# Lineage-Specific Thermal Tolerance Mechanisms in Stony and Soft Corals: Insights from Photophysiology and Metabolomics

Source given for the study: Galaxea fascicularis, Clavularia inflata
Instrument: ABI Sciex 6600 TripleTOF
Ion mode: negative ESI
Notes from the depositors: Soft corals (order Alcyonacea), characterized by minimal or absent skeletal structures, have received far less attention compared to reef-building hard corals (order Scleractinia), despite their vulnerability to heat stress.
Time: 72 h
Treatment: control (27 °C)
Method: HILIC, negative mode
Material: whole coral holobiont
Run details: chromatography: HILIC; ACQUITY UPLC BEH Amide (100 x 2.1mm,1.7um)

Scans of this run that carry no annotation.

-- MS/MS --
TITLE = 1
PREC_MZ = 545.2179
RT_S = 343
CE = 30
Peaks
501.258 / 10%
515.211 / 16%
515.332 / 13%
545.224 / 100%

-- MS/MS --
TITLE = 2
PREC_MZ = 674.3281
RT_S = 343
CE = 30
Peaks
656.350 / 26%
674.338 / 100%

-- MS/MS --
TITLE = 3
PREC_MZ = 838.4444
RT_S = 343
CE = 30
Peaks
838.438 / 100%

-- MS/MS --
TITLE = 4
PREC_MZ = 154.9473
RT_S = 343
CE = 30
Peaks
58.835 / 2%
59.015 / 100%
76.971 / 13%

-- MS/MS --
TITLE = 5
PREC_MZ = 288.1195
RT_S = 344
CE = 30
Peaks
61.990 / 100%

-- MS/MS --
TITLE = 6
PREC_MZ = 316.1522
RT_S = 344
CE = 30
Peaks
193.132 / 55%
219.112 / 47%
281.108 / 100%

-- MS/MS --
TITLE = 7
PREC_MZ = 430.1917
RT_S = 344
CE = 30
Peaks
386.202 / 100%

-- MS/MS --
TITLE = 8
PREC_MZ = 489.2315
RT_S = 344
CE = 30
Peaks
213.085 / 4%
244.132 / 4%
415.195 / 17%
427.174 / 6%
445.204 / 100%
489.228 / 25%

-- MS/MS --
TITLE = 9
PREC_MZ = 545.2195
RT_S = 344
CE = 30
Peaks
545.203 / 100%
545.235 / 27%
545.258 / 27%

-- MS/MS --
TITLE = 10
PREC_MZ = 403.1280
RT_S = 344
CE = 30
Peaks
59.015 / 65%
98.026 / 84%
110.022 / 53%
127.055 / 57%
130.090 / 39%
164.040 / 87%
184.112 / 92%
238.082 / 78%
256.096 / 27%
268.116 / 28%
312.104 / 90%
324.121 / 61%
388.111 / 100%

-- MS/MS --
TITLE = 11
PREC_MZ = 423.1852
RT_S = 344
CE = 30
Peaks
59.014 / 17%
60.993 / 4%
96.007 / 13%
169.063 / 100%

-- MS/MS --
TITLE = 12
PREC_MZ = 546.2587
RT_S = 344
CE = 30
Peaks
472.211 / 57%
516.233 / 100%

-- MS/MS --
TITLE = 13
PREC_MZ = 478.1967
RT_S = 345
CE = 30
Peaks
157.056 / 65%
370.176 / 100%

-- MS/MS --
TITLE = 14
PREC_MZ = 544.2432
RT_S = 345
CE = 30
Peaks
544.271 / 100%
544.313 / 100%

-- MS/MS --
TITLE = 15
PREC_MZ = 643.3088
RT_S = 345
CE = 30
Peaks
611.283 / 34%
613.283 / 9%
625.335 / 9%
643.306 / 100%

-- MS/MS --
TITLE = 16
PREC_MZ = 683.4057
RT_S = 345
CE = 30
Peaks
683.322 / 8%
683.412 / 100%

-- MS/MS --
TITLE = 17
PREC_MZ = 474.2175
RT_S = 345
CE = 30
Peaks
474.232 / 100%

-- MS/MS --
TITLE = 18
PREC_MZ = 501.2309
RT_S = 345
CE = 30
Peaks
413.179 / 70%
457.199 / 66%
471.206 / 33%
471.217 / 100%

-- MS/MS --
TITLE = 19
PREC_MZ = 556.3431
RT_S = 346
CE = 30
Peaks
299.208 / 28%
556.347 / 100%

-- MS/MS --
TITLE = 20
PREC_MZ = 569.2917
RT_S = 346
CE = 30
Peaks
569.269 / 77%
569.299 / 100%
569.347 / 62%

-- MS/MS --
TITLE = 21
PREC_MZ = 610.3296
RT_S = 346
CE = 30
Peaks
137.033 / 10%
184.112 / 9%
408.113 / 17%
610.336 / 100%

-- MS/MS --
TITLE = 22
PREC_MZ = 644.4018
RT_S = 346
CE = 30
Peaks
570.360 / 14%
600.376 / 58%
614.401 / 49%
644.408 / 100%

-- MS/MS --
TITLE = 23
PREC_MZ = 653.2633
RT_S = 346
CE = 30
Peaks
609.225 / 46%
609.257 / 37%
653.254 / 100%

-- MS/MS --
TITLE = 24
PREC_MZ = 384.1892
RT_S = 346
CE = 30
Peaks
57.039 / 4%
114.056 / 73%
144.075 / 100%
149.066 / 22%
168.078 / 8%
187.120 / 33%
212.137 / 13%
340.212 / 22%
384.192 / 47%

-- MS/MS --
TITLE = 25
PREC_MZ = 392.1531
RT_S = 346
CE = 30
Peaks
114.052 / 11%
222.114 / 20%
249.121 / 11%
357.120 / 100%

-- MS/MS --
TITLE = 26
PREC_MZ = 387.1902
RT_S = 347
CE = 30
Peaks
59.014 / 17%
59.019 / 23%
128.032 / 100%
352.141 / 55%

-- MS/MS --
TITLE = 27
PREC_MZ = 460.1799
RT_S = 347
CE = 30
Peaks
128.036 / 100%

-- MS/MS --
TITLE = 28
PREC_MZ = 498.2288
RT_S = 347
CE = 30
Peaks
454.216 / 100%

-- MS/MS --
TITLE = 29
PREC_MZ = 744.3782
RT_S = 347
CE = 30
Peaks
709.331 / 4%
726.347 / 50%
744.384 / 100%

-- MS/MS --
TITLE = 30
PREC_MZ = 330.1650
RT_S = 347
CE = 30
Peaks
130.086 / 100%
138.054 / 33%
157.137 / 44%
197.132 / 74%
201.125 / 30%
242.185 / 11%
268.171 / 34%
